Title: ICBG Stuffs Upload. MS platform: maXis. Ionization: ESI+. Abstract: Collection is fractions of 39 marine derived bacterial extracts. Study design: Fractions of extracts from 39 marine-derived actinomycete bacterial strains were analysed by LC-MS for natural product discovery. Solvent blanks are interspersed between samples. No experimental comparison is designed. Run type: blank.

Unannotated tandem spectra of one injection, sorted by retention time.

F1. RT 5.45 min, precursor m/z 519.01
    519.30/70
    454.95/100
    433.94/59
    395.48/59
    394.89/59
    348.49/64
    312.46/72
    294.39/59
    293.46/65
    248.92/73
    240.95/67
    175.99/58
    155.98/73
    95.01/71

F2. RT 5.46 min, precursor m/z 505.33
    505.33/100
    446.87/29
    445.82/20
    392.84/34
    390.87/23
    367.86/27
    356.17/29
    328.94/25
    315.29/34
    261.15/22
    174.04/18
    163.13/18
    99.16/25
    62.86/20

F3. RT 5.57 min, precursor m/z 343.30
    329.89/19
    280.89/23
    275.90/20
    269.92/20
    263.89/17
    254.96/18
    252.86/20
    240.23/100
    238.97/18
    180.05/19
    140.96/21
    140.93/18
    97.10/18
    95.08/24

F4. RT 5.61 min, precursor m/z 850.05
    808.00/100
    705.72/28
    675.97/45
    611.17/26
    505.00/26
    471.95/32
    460.01/27
    451.94/23
    444.06/25
    431.94/32
    348.98/42
    337.95/26
    319.95/25
    159.14/25

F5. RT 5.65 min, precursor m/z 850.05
    810.05/31
    809.00/44
    808.00/100
    764.62/36
    735.37/26
    675.97/24
    661.32/28
    572.70/29
    558.75/29
    543.97/24
    489.28/41
    471.97/31
    257.22/26
    245.93/34

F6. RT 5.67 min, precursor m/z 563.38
    563.37/100
    557.34/29
    500.76/17
    497.69/19
    497.30/21
    485.96/21
    426.56/19
    389.86/19
    324.88/21
    322.88/25
    321.93/17
    256.95/20
    163.41/24
    150.96/20

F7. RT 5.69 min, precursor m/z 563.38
    563.38/100
    561.32/25
    545.95/27
    438.82/31
    436.16/29
    425.86/24
    399.97/24
    388.84/32
    375.33/28
    370.86/25
    352.88/24
    335.15/31
    156.92/29
    121.10/31

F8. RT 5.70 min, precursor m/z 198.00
    176.98/44
    175.97/21
    174.97/100
    170.96/19
    158.97/35
    156.96/28
    140.96/31
    133.25/19
    113.16/19
    110.78/18
    99.08/20
    96.94/24
    63.90/25
    62.17/17

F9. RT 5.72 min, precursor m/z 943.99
    944.00/100
    814.64/29
    754.72/30
    675.70/42
    674.91/27
    658.74/35
    652.80/35
    648.71/26
    552.01/33
    523.73/26
    447.38/36
    343.25/27
    242.47/27
    212.21/26

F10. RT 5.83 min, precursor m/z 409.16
    409.16/100
    370.83/24
    345.24/25
    342.86/27
    331.80/28
    299.00/25
    207.13/23
    196.92/23
    193.95/31
    188.50/25
    143.12/23
    123.08/25
    100.07/24
    66.04/24

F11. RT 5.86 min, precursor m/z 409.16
    409.27/7
    409.16/100
    403.92/7
    388.28/9
    378.99/8
    370.89/7
    294.33/7
    256.87/8
    232.93/7
    217.06/8
    183.92/8
    149.10/7
    148.99/7
    102.97/7

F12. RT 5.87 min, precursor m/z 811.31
    427.14/13
    426.14/24
    425.14/100
    322.70/3
    274.00/3
    181.23/4
    122.52/3

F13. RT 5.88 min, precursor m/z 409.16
    409.16/100
    371.25/6
    333.26/6
    327.48/5
    313.21/6
    305.89/6
    292.91/6
    289.11/10
    273.87/6
    271.87/6
    262.59/6
    110.97/6
    105.07/5
    95.09/5

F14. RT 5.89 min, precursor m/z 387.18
    375.93/19
    370.89/30
    335.86/19
    270.82/20
    238.90/27
    134.05/17
    122.07/23
    121.07/35
    106.07/21
    105.07/100
    98.05/20
    93.06/16
    73.76/18
    68.86/21

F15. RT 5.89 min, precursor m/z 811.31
    737.13/7
    651.75/7
    614.21/6
    533.30/8
    428.14/9
    427.13/11
    426.14/26
    425.14/100
    422.28/6
    409.16/9
    289.10/6
    227.43/8
    207.61/6
    152.44/6

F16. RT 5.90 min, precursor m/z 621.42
    621.49/25
    621.42/100
    517.88/12
    494.28/12
    464.90/12
    452.01/10
    443.81/13
    409.17/24
    389.23/10
    359.87/10
    261.13/15
    171.97/15
    146.10/12
    117.96/10

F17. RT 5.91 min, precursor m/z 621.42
    621.41/100
    621.07/16
    600.34/19
    550.75/17
    511.36/16
    505.32/15
    492.19/20
    488.79/15
    458.80/17
    410.16/24
    409.16/43
    353.87/17
    338.64/15
    324.25/18

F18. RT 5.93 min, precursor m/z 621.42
    621.50/19
    621.42/100
    621.29/21
    578.78/13
    564.39/14
    502.79/13
    480.96/15
    409.17/16
    390.86/12
    385.21/17
    374.14/12
    263.04/16
    250.92/14
    213.02/19

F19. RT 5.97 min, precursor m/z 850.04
    809.97/14
    809.01/16
    808.11/14
    808.00/100
    790.08/14
    626.19/16
    572.74/14
    442.01/14
    440.97/17
    192.97/13
    165.13/15
    161.01/13
    128.96/16
    119.08/12

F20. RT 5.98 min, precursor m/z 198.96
    176.98/100
    174.97/73
    158.97/55
    156.97/56
    153.96/34
    146.99/30
    142.07/45
    140.96/30
    138.96/63
    134.95/36
    122.95/71
    120.78/28
    98.07/34
    88.12/38

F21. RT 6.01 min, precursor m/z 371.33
    328.88/23
    306.90/14
    269.27/44
    268.76/16
    268.26/100
    224.16/14
    193.55/17
    140.91/12
    133.00/18
    110.07/14
    109.39/16
    109.11/12
    95.09/16
    55.69/19

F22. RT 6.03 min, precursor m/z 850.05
    808.02/100
    807.99/43
    764.64/53
    762.75/70
    694.66/47
    675.98/82
    643.09/45
    475.09/79
    471.98/55
    463.50/71
    319.94/48
    256.96/54
    155.37/67
    107.97/56

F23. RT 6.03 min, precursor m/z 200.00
    194.99/48
    174.97/60
    158.97/95
    156.96/48
    152.07/45
    148.99/49
    140.96/56
    138.96/100
    136.94/45
    133.19/57
    131.97/46
    122.95/73
    120.72/47
    55.97/42

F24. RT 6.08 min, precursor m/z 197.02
    178.76/31
    176.96/27
    174.97/100
    169.08/24
    164.47/36
    158.98/29
    156.96/55
    142.69/23
    140.96/35
    138.95/33
    133.97/26
    115.82/29
    105.61/25
    103.38/24

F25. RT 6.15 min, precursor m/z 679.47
    679.46/100
    677.47/13
    675.23/15
    646.39/19
    621.44/20
    574.78/20
    565.12/13
    563.97/25
    544.78/16
    511.34/14
    485.53/15
    355.87/14
    355.06/14
    213.61/15

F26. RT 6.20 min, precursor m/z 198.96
    189.58/47
    186.93/24
    176.98/43
    175.97/35
    174.97/100
    174.41/27
    169.08/29
    156.97/26
    138.95/24
    138.91/24
    136.92/25
    134.94/42
    124.02/24
    103.73/29

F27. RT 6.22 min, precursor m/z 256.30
    256.35/21
    256.30/100
    236.96/18
    235.95/21
    234.94/25
    216.94/12
    198.92/22
    197.83/11
    177.26/14
    171.06/18
    158.93/13
    155.48/15
    132.34/14
    86.69/12

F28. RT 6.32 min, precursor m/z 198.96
    175.98/29
    174.98/100
    159.97/28
    156.96/26
    152.61/26
    140.96/34
    138.95/27
    134.54/26
    121.02/29
    119.23/25
    114.09/25
    106.99/26
    88.70/27
    81.01/28

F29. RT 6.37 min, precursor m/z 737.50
    737.50/100
    681.70/19
    625.88/16
    600.75/20
    575.25/19
    490.87/14
    460.90/15
    446.96/14
    389.01/16
    364.21/18
    308.82/13
    196.11/26
    103.12/15
    83.97/18

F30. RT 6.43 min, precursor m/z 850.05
    824.97/16
    810.06/20
    809.98/24
    808.00/100
    695.96/18
    676.99/18
    675.97/19
    632.85/21
    534.19/22
    461.99/29
    431.96/22
    361.16/20
    195.26/27
    133.74/23

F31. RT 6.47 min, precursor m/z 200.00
    194.90/59
    182.02/54
    176.98/73
    174.97/100
    169.07/45
    158.97/49
    156.95/62
    156.09/42
    139.96/51
    138.96/68
    133.01/58
    128.95/58
    79.38/62
    52.88/48

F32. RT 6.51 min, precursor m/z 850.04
    810.02/31
    809.02/24
    808.00/100
    683.37/28
    676.99/25
    608.26/31
    601.77/40
    472.98/35
    460.90/29
    351.18/24
    341.92/25
    236.95/26
    210.95/25
    173.99/25

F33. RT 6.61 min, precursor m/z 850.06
    808.99/39
    808.01/100
    686.72/35
    636.61/33
    633.18/30
    619.74/40
    613.27/32
    582.99/30
    550.81/34
    543.99/31
    363.17/31
    327.95/34
    307.98/32
    217.09/32

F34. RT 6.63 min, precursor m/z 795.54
    795.54/100
    659.21/26
    631.24/25
    626.90/29
    607.22/36
    589.29/31
    577.24/29
    521.14/25
    405.33/27
    309.91/27
    261.02/34
    249.23/27
    129.99/39
    114.10/34

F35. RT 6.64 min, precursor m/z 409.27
    392.21/70
    368.88/72
    359.25/81
    350.19/92
    341.23/89
    319.19/81
    310.92/83
    307.25/68
    307.17/62
    283.16/75
    275.11/100
    270.25/77
    240.91/85
    59.57/87

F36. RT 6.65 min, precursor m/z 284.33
    284.33/100
    249.08/33
    218.87/37
    213.94/47
    193.02/37
    188.07/37
    187.93/46
    180.93/30
    180.01/32
    178.95/37
    157.07/37
    152.92/33
    117.07/34
    54.41/44

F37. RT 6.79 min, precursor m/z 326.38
    326.37/100
    324.88/17
    305.69/15
    289.15/15
    285.28/17
    270.42/18
    263.91/17
    260.12/14
    218.12/18
    200.15/18
    187.23/18
    161.13/18
    155.90/16
    141.03/21

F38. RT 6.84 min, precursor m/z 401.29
    401.29/100
    398.23/25
    322.90/21
    312.87/24
    283.81/20
    258.87/21
    241.20/29
    222.18/27
    196.02/23
    179.07/28
    178.10/24
    142.09/27
    121.99/31
    117.44/21

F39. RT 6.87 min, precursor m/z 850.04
    850.03/47
    810.97/48
    809.03/53
    808.00/100
    610.90/63
    605.22/46
    590.32/52
    550.83/49
    544.61/44
    481.01/55
    399.89/44
    308.87/48
    152.86/42
    108.58/44

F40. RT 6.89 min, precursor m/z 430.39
    430.30/13
    313.31/19
    312.30/49
    311.29/100
    311.14/14
    308.61/22
    219.62/13
    207.03/18
    161.84/15
    158.98/12
    132.47/12
    116.08/15
    109.10/18
    48.90/21

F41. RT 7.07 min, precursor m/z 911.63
    911.63/100
    705.72/46
    577.23/67
    562.74/43
    556.82/55
    555.41/79
    510.77/42
    438.09/49
    414.83/40
    407.23/49
    404.29/46
    352.90/49
    242.24/50
    203.06/55

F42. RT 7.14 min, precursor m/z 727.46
    727.45/100
    725.66/34
    641.33/45
    559.74/37
    483.23/29
    469.97/26
    447.36/37
    386.29/27
    288.15/27
    186.08/29
    155.07/44
    139.08/27
    135.01/26
    133.10/26

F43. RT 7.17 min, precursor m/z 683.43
    683.43/100
    607.36/16
    604.43/11
    478.03/11
    461.84/15
    437.19/11
    420.06/12
    407.20/14
    327.93/11
    325.28/10
    266.92/10
    175.03/11
    158.06/14
    82.60/11

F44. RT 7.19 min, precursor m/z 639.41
    639.41/100
    553.31/27
    553.28/25
    480.81/19
    442.83/18
    392.20/17
    363.89/17
    362.87/18
    347.19/18
    342.91/18
    309.14/21
    303.15/18
    183.10/20
    47.82/24

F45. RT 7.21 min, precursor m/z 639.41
    639.41/100
    637.10/23
    397.21/13
    391.20/14
    374.84/15
    322.82/13
    241.04/14
    238.03/15
    215.15/14
    188.10/14
    171.06/13
    125.06/14
    121.07/13
    111.04/15

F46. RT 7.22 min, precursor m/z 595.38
    595.38/100
    509.27/19
    434.30/24
    412.22/21
    411.23/29
    344.85/21
    335.19/21
    333.15/20
    332.17/19
    295.15/22
    226.94/25
    200.93/21
    171.05/20
    111.05/18

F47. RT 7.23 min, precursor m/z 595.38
    595.49/19
    595.38/100
    509.28/40
    469.23/18
    333.25/21
    221.08/18
    220.93/17
    216.08/20
    201.05/19
    189.06/20
    183.10/20
    171.06/18
    83.96/18
    60.70/20

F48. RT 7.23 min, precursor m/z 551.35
    551.36/100
    536.78/21
    465.26/21
    436.89/23
    428.17/26
    362.26/23
    321.12/20
    288.86/22
    285.10/23
    241.18/23
    215.09/20
    199.09/26
    118.15/21
    117.96/20

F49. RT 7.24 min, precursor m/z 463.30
    463.30/100
    419.17/22
    411.99/35
    411.26/20
    367.81/19
    263.17/27
    262.90/30
    261.15/28
    251.86/20
    199.10/28
    193.02/22
    161.38/26
    121.16/20
    102.09/23

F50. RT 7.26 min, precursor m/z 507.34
    507.33/100
    505.33/20
    504.84/16
    461.02/17
    422.22/25
    421.23/18
    418.35/15
    393.87/17
    377.23/15
    371.16/19
    325.20/17
    224.91/18
    218.95/19
    217.06/15

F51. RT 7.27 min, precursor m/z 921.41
    921.71/18
    790.05/19
    789.99/100
    778.40/15
    677.97/49
    675.99/22
    565.97/35
    545.96/18
    454.92/16
    453.95/20
    433.95/16
    330.97/21
    321.93/31
    247.93/21

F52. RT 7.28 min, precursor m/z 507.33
    507.33/100
    505.34/16
    504.83/13
    460.23/13
    382.83/15
    325.10/13
    293.17/13
    287.13/12
    215.10/18
    186.09/13
    179.11/14
    155.07/24
    77.13/15
    49.38/16

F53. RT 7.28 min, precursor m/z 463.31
    463.30/100
    463.24/20
    432.29/19
    377.20/19
    367.73/18
    337.17/18
    291.15/25
    262.91/18
    235.58/22
    218.08/27
    209.68/17
    186.08/18
    156.08/17
    155.06/19

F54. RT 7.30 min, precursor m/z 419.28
    419.28/100
    363.06/11
    350.22/16
    347.18/13
    326.91/11
    325.47/16
    293.14/31
    282.28/12
    240.92/13
    231.10/14
    171.07/16
    152.78/13
    149.02/14
    93.07/12

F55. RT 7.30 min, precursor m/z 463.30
    463.39/21
    463.30/100
    397.20/11
    377.18/11
    373.30/12
    345.22/10
    331.29/10
    249.10/12
    215.08/11
    186.09/11
    176.82/11
    155.06/12
    139.10/10
    139.08/10

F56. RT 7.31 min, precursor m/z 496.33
    496.33/100
    494.32/86
    441.33/78
    296.22/72
    280.91/71
    269.18/79
    238.97/66
    235.05/78
    209.08/67
    181.13/91
    158.97/84
    127.57/74
    100.67/64
    90.31/88

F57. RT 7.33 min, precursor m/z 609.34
    609.34/100
    607.36/18
    606.90/15
    574.62/23
    549.33/17
    502.91/16
    456.15/19
    400.22/16
    344.23/17
    331.22/16
    321.20/18
    181.08/18
    158.96/17
    123.12/22

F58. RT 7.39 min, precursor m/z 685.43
    685.43/100
    683.61/63
    682.42/73
    593.31/69
    427.33/59
    426.93/60
    422.85/59
    372.17/88
    363.72/58
    314.22/77
    295.16/58
    285.11/60
    275.12/63
    69.29/62

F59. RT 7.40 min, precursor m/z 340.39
    340.45/15
    340.39/100
    340.28/9
    338.24/17
    291.90/9
    280.61/17
    216.19/25
    184.22/17
    165.09/15
    140.30/20
    136.33/11
    134.99/10
    121.10/16
    118.83/12

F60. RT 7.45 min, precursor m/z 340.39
    340.40/100
    333.82/24
    303.30/11
    271.19/19
    217.06/16
    186.67/13
    139.13/22
    135.00/14
    59.05/21
    49.80/9

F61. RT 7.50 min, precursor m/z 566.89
    565.34/34
    563.37/26
    554.88/36
    323.86/29
    317.12/27
    269.13/35
    231.09/27
    226.95/100
    211.06/41
    210.09/34
    204.51/27
    161.03/39
    158.96/50
    141.03/28

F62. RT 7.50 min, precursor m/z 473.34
    473.34/100
    413.25/20
    413.09/20
    411.29/22
    405.16/21
    250.12/21
    239.15/23
    196.93/25
    193.08/20
    172.14/27
    135.01/24
    127.64/19
    110.45/25
    66.44/32

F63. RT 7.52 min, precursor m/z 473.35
    473.34/100
    471.28/25
    457.33/26
    430.46/28
    405.17/29
    251.05/23
    242.92/24
    191.19/25
    191.07/28
    168.25/35
    135.01/27
    132.99/24
    105.07/28
    104.68/39

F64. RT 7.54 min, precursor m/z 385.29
    385.34/35
    385.29/100
    359.34/28
    345.60/19
    342.95/23
    341.20/21
    302.58/22
    269.14/17
    245.03/17
    217.26/16
    148.81/26
    137.09/22
    135.08/24
    125.84/19

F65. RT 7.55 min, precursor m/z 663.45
    663.43/88
    650.93/61
    566.00/63
    372.78/61
    349.21/67
    320.86/74
    317.14/58
    299.05/71
    291.16/76
    251.04/57
    226.95/100
    222.37/53
    165.09/70
    156.14/57

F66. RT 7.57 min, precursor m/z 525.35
    525.53/20
    525.35/100
    525.30/37
    523.47/18
    523.37/20
    506.33/29
    479.33/25
    338.23/20
    326.30/29
    249.14/24
    222.90/22
    174.93/21
    144.08/18
    142.78/20

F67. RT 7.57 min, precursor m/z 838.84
    838.91/34
    685.46/32
    661.33/32
    651.26/29
    610.74/27
    575.48/27
    430.90/38
    362.92/40
    357.14/34
    294.94/27
    227.95/57
    226.95/100
    177.06/32
    174.51/31

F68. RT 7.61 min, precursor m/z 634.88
    598.39/29
    561.47/28
    552.32/23
    332.91/22
    313.87/24
    311.17/22
    274.16/25
    226.95/64
    217.04/26
    158.99/22
    158.97/100
    137.05/24
    91.06/26
    83.43/27

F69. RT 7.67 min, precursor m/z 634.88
    595.34/23
    584.86/29
    446.26/23
    427.41/27
    362.92/50
    359.25/23
    322.86/24
    270.14/23
    227.95/40
    226.95/100
    175.11/23
    158.96/42
    157.48/23
    149.06/23

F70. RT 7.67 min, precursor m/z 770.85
    768.96/29
    748.83/49
    476.07/40
    425.29/33
    402.86/42
    365.19/29
    362.87/38
    362.76/35
    287.14/34
    227.95/33
    226.95/100
    167.06/30
    158.96/86
    135.00/36

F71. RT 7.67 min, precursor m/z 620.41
    620.41/100
    618.90/23
    617.55/26
    569.31/28
    522.77/24
    520.40/32
    481.40/28
    438.00/28
    331.29/28
    261.16/30
    231.71/36
    219.06/23
    194.08/25
    152.08/24

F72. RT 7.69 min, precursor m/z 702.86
    702.47/19
    700.48/17
    699.97/16
    685.43/20
    679.10/21
    633.22/18
    408.28/16
    299.92/19
    294.97/21
    250.13/21
    227.95/17
    226.95/100
    159.98/17
    158.96/40

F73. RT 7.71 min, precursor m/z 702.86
    700.56/35
    700.48/25
    698.44/28
    463.26/24
    451.21/24
    331.26/25
    325.21/30
    298.93/26
    267.13/24
    226.95/100
    158.97/65
    158.94/29
    115.07/36
    97.12/29

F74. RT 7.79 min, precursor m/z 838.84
    803.50/20
    778.72/21
    701.55/18
    634.29/19
    526.12/17
    488.22/21
    456.32/17
    430.92/29
    430.90/25
    362.93/26
    235.13/31
    226.95/100
    226.41/16
    211.70/16

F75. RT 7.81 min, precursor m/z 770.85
    530.37/19
    447.29/21
    436.57/19
    386.90/18
    383.36/21
    362.93/20
    251.13/18
    227.98/20
    226.95/100
    226.83/20
    181.08/18
    166.18/25
    158.96/32
    98.48/20

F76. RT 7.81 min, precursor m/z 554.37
    554.37/100
    551.63/20
    525.36/16
    517.84/22
    474.28/14
    376.94/14
    339.04/15
    299.36/17
    272.92/16
    265.11/17
    240.93/16
    225.08/14
    213.01/14
    175.14/30

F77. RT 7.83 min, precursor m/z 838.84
    835.59/24
    729.89/25
    647.95/26
    622.95/41
    570.29/28
    509.36/24
    419.20/26
    365.28/30
    362.92/44
    294.95/27
    240.98/30
    226.95/69
    158.96/100
    81.44/34

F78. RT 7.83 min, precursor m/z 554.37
    554.37/100
    552.01/18
    551.70/19
    511.25/19
    435.67/20
    428.31/15
    417.35/16
    412.95/20
    402.84/17
    317.17/15
    228.07/18
    149.01/18
    123.09/21
    115.96/19

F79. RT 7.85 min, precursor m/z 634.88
    635.11/24
    631.41/17
    576.43/17
    499.81/19
    308.29/17
    288.93/17
    283.27/22
    226.95/47
    218.92/20
    184.88/22
    172.58/20
    161.03/19
    158.96/100
    113.06/16

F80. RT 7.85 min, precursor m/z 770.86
    770.71/52
    767.69/33
    645.26/28
    629.10/26
    443.27/27
    403.32/31
    385.30/28
    377.22/34
    362.92/26
    279.05/39
    226.95/100
    158.96/58
    142.79/28
    90.98/27

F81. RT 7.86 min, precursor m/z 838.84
    835.81/19
    565.24/19
    476.43/28
    467.32/20
    430.91/85
    362.94/20
    294.93/32
    286.99/22
    231.06/26
    226.95/100
    158.96/60
    133.00/27
    94.84/25
    86.61/22

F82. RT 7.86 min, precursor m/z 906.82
    707.77/17
    685.43/14
    637.56/14
    573.20/15
    446.25/15
    420.29/19
    402.24/15
    362.92/52
    358.17/13
    296.92/15
    252.35/18
    226.95/100
    136.01/14
    66.39/17

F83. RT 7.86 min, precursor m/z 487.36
    487.36/100
    487.30/22
    471.34/15
    459.33/19
    428.29/16
    418.31/17
    389.92/19
    302.95/18
    273.17/20
    238.53/17
    227.13/20
    197.13/17
    162.01/22
    64.60/20

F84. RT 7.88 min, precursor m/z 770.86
    765.78/14
    644.28/14
    533.85/22
    500.84/20
    440.05/18
    369.23/18
    359.20/14
    356.92/15
    351.12/14
    274.22/15
    235.00/14
    226.95/100
    200.95/15
    158.96/37

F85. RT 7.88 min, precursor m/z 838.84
    654.05/16
    650.72/18
    490.27/15
    433.19/20
    362.96/17
    362.93/47
    294.93/17
    286.99/21
    273.18/17
    230.11/17
    226.95/100
    177.01/16
    131.66/16
    126.98/17

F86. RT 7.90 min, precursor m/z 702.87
    702.54/12
    702.47/13
    639.47/12
    345.05/16
    246.15/13
    231.09/11
    226.95/100
    225.96/12
    193.08/14
    163.07/14
    158.96/33
    158.59/14
    142.30/12
    111.05/16

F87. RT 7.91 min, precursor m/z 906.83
    903.10/18
    824.84/22
    707.28/24
    685.46/18
    679.42/22
    637.08/18
    430.90/19
    386.07/18
    362.93/36
    360.90/18
    262.12/19
    226.97/28
    226.95/100
    66.85/20

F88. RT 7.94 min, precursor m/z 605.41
    605.38/48
    603.64/49
    603.41/100
    593.93/53
    567.14/43
    515.42/47
    422.85/52
    253.91/45
    200.96/42
    193.12/42
    184.88/62
    182.08/42
    158.96/88
    141.11/57

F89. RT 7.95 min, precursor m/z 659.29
    659.54/17
    659.28/100
    657.54/17
    641.52/13
    592.72/11
    393.16/14
    391.16/14
    363.86/11
    292.22/11
    260.13/12
    236.06/11
    145.85/12
    69.52/12
    55.92/11

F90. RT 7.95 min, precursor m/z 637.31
    583.25/26
    582.25/48
    581.24/77
    526.18/32
    525.18/50
    394.10/30
    393.08/67
    355.26/21
    338.03/28
    337.02/100
    226.95/23
    158.96/56
    147.11/34
    130.11/23

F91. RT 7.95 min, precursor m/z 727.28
    727.49/18
    713.66/17
    708.76/16
    686.82/19
    678.34/18
    661.30/29
    660.37/24
    660.28/81
    659.28/100
    475.13/18
    446.35/20
    392.17/19
    237.11/17
    147.11/19
